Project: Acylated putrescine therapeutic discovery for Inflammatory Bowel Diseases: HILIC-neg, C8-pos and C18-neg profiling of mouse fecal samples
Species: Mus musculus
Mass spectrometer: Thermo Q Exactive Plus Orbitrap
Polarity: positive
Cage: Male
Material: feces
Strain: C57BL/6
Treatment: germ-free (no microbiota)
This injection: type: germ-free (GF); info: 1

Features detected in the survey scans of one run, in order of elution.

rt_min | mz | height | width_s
5.82 | 961.775 | 1.9e5 | 2
5.83 | 757.656 | 4.9e5 | 2
5.83 | 392.365 | 4.3e5 | 2
5.83 | 289.293 | 4.1e5 | 34
5.83 | 511.256 | 3.8e5 | 1
5.83 | 764.606 | 3.0e5 | 2
5.83 | 510.393 | 5.9e5 | 3
5.83 | 392.288 | 4.9e5 | 18
5.83 | 739.538 | 3.6e5 | 2
5.83 | 363.328 | 2.8e5 | 1
5.84 | 399.328 | 5.0e5 | 2
5.84 | 747.505 | 4.1e5 | 2
5.84 | 420.348 | 3.9e5 | 2
5.84 | 469.348 | 5.7e5 | 2
5.84 | 642.603 | 4.3e5 | 3
5.85 | 404.344 | 4.1e5 | 3
5.86 | 768.577 | 9.2e5 | 6
5.86 | 457.284 | 1.0e6 | 3
5.86 | 803.583 | 8.9e5 | 4
5.86 | 763.565 | 6.9e5 | 7
5.87 | 815.593 | 1.1e6 | 4
5.87 | 725.611 | 5.7e5 | 7
5.88 | 818.567 | 8.2e5 | 5
5.89 | 381.318 | 1.1e6 | 7
5.90 | 350.306 | 7.2e5 | 4
5.90 | 342.330 | 5.3e5 | 2
5.91 | 745.646 | 9.7e5 | 6
5.91 | 363.253 | 6.8e5 | 47
5.91 | 441.339 | 5.5e5 | 3
5.91 | 807.593 | 3.6e5 | 4
5.92 | 547.397 | 4.6e5 | 2
5.92 | 782.667 | 4.3e5 | 5
5.92 | 408.297 | 3.8e5 | 2
5.92 | 767.550 | 3.3e5 | 2
5.93 | 417.357 | 1.2e6 | 5
5.93 | 869.564 | 4.1e5 | 3
5.93 | 457.284 | 1.0e6 | 5
5.93 | 511.256 | 9.4e5 | 5
5.93 | 399.328 | 6.1e5 | 5
5.93 | 352.321 | 5.9e5 | 3
5.94 | 385.332 | 2.1e5 | 3
5.94 | 349.314 | 2.8e5 | 16
5.94 | 508.347 | 6.9e5 | 4
5.94 | 444.272 | 5.7e5 | 10
5.94 | 314.277 | 5.5e5 | 18
5.94 | 425.305 | 4.6e5 | 4
5.94 | 512.259 | 2.7e5 | 2
5.95 | 415.358 | 1.1e6 | 7
5.95 | 765.603 | 9.4e5 | 6
5.95 | 755.656 | 4.3e5 | 2
5.95 | 406.297 | 3.8e5 | 5
5.95 | 517.273 | 3.3e5 | 3
5.95 | 779.619 | 2.3e5 | 3
5.95 | 507.351 | 2.3e5 | 2
5.95 | 757.656 | 6.9e5 | 5
5.95 | 229.199 | 5.4e5 | 35
5.96 | 785.670 | 2.6e5 | 3
5.96 | 764.606 | 2.6e5 | 3
5.96 | 423.268 | 2.4e5 | 2
5.96 | 384.347 | 2.0e5 | 30
5.96 | 439.321 | 2.0e5 | 4
5.96 | 407.294 | 1.1e6 | 6
5.96 | 525.272 | 4.0e5 | 3
5.96 | 399.269 | 2.5e5 | 5
5.96 | 503.370 | 2.0e5 | 3
5.97 | 766.606 | 4.7e5 | 4
5.97 | 450.288 | 3.6e5 | 3
5.97 | 745.536 | 2.4e5 | 2
5.97 | 513.303 | 5.3e5 | 3
5.97 | 302.938 | 2.4e5 | 19
5.97 | 522.363 | 2.2e5 | 2
5.98 | 594.413 | 4.0e5 | 3
5.98 | 430.370 | 3.2e5 | 4
5.98 | 615.780 | 2.3e5 | 3
5.98 | 421.310 | 3.8e5 | 7
5.98 | 909.551 | 2.6e5 | 3
5.98 | 639.787 | 2.1e5 | 3
5.98 | 462.422 | 2.0e5 | 3
5.98 | 532.721 | 1.8e5 | 2
5.99 | 664.586 | 3.3e5 | 6
5.99 | 524.453 | 2.0e5 | 3
5.99 | 586.429 | 2.2e5 | 3
6.00 | 711.575 | 9.8e5 | 7
6.00 | 330.337 | 3.8e5 | 155
6.00 | 640.121 | 1.9e5 | 4
6.00 | 480.427 | 1.8e5 | 3
6.01 | 595.384 | 9.6e5 | 7
6.01 | 625.110 | 2.4e5 | 7
6.01 | 571.753 | 2.2e5 | 7
6.01 | 616.093 | 1.8e5 | 4
6.02 | 465.442 | 2.1e5 | 4
6.04 | 596.429 | 1.9e5 | 5
6.05 | 771.575 | 1.0e6 | 4
6.05 | 581.085 | 3.1e5 | 7
6.05 | 288.922 | 2.9e5 | 17
6.05 | 450.342 | 2.1e5 | 4
6.05 | 429.241 | 4.3e5 | 4
6.05 | 626.463 | 3.9e5 | 5
6.05 | 610.436 | 2.4e5 | 6
6.06 | 279.159 | 5.4e5 | 7
